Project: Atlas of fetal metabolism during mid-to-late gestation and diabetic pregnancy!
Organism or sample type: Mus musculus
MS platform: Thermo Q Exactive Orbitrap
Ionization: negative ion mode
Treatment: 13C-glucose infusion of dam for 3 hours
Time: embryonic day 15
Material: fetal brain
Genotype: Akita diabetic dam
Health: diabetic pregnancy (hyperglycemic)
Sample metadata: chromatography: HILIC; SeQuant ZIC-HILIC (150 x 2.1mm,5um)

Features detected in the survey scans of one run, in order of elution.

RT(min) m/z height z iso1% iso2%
17.86 182.9811 2.7e4 - - -
17.86 323.8735 2.7e4 - - -
17.86 260.9227 2.1e4 - - -
17.86 355.8772 2.0e4 - - -
17.86 330.8796 2.0e4 - - -
17.92 266.9285 8.9e4 - - -
17.92 394.8492 5.1e4 - - -
17.92 421.8492 3.7e4 - - -
17.92 146.9647 3.5e4 - - -
17.92 335.8817 3.4e4 - - -
17.92 368.8671 3.3e4 - - -
17.92 434.8415 3.3e4 - - -
17.92 448.8359 3.2e4 - - -
17.92 264.9077 3.1e4 - - -
17.92 370.8716 3.0e4 - - -
17.92 482.8243 2.6e4 - - -
17.92 418.8648 2.3e4 - - -
17.92 292.9079 2.3e4 - - -
17.92 417.9744 2.1e4 - - -
17.92 352.8942 2.0e4 - - -
17.92 239.9287 1.8e4 - - -
17.97 332.9002 7.2e4 - - -
17.97 182.9926 7.1e4 - - -
17.97 291.8945 6.5e4 - - -
17.97 344.8760 5.1e4 - - -
17.97 306.9208 3.8e4 - - -
17.97 250.9199 3.6e4 - - -
17.97 318.8874 3.3e4 - - -
17.97 388.8638 3.2e4 - - -
17.97 441.8452 2.9e4 - - -
17.97 424.8519 2.6e4 - - -
17.97 485.8219 2.4e4 - - -
17.97 258.9084 2.2e4 - - -
17.97 436.8431 2.1e4 - - -
17.97 338.8839 2.1e4 - - -
17.97 283.9054 1.9e4 - - -
17.97 454.8390 1.7e4 - - -
17.97 434.8545 1.6e4 - - -
17.97 444.8473 1.5e4 - - -
18.03 372.8922 7.3e4 - - -
18.03 397.8582 6.9e4 - - -
18.03 373.8840 6.7e4 - - -
18.03 364.8718 6.2e4 - - -
18.03 438.8639 5.9e4 - - -
18.03 384.8748 5.3e4 - - -
18.03 185.0265 4.9e4 - - -
18.03 311.8902 4.6e4 - - -
18.03 450.8404 4.5e4 - - -
18.03 417.8557 4.1e4 - - -
18.03 478.8561 3.8e4 - - -
18.03 303.9015 3.7e4 - - -
18.03 336.8877 3.5e4 - - -
18.03 371.8697 3.5e4 - - -
18.03 462.8476 3.3e4 - - -
18.03 442.8512 3.0e4 - - -
18.03 391.8662 3.0e4 - - -
18.03 363.8817 2.8e4 - - -
18.03 556.8040 2.8e4 - - -
18.03 313.9015 2.7e4 - - -
18.03 477.8333 2.6e4 - - -
18.03 320.9022 2.6e4 - - -
18.03 331.8927 2.4e4 - - -
18.03 540.8200 2.4e4 - - -
18.03 406.8691 2.3e4 - - -
18.03 95.0037 2.2e4 - - -
18.03 330.8955 1.9e4 - - -
18.03 210.0794 1.9e4 - - -
18.08 366.8842 5.1e4 - - -
18.08 184.9892 4.4e4 - - -
18.08 419.8655 4.4e4 - - -
18.08 386.8798 4.2e4 - - -
18.08 356.8843 4.1e4 - - -
18.08 523.8184 3.9e4 - - -
18.08 409.8662 3.9e4 - - -
18.08 333.8977 3.8e4 - - -
18.08 503.8223 3.4e4 - - -
18.08 495.8339 3.4e4 - - -
18.08 346.8872 3.2e4 - - -
18.08 515.8295 2.9e4 - - -
18.08 470.8361 2.9e4 - - -
18.08 548.8154 2.8e4 - - -
18.08 389.8693 2.5e4 - - -
18.08 336.8996 2.0e4 - - -
18.08 578.8125 1.9e4 - - -
18.08 439.8613 1.7e4 - - -
18.14 182.9875 1.3e5 - - -
18.14 484.8492 1.2e5 - - -
18.14 348.3865 6.5e4 2 60 -
18.14 100.9803 6.2e4 - - -
18.14 505.8329 5.5e4 - - -
18.14 538.8191 4.9e4 - - -
18.14 122.9508 4.6e4 - - -
18.14 452.8510 4.6e4 - - -
18.14 399.8692 4.5e4 - - -
18.14 485.8370 3.5e4 - - -
18.14 715.7517 3.5e4 - - -
18.14 576.8009 3.1e4 - - -
18.14 472.8483 3.0e4 - - -
18.14 664.7794 3.0e4 - - -
18.14 611.7965 2.5e4 - - -
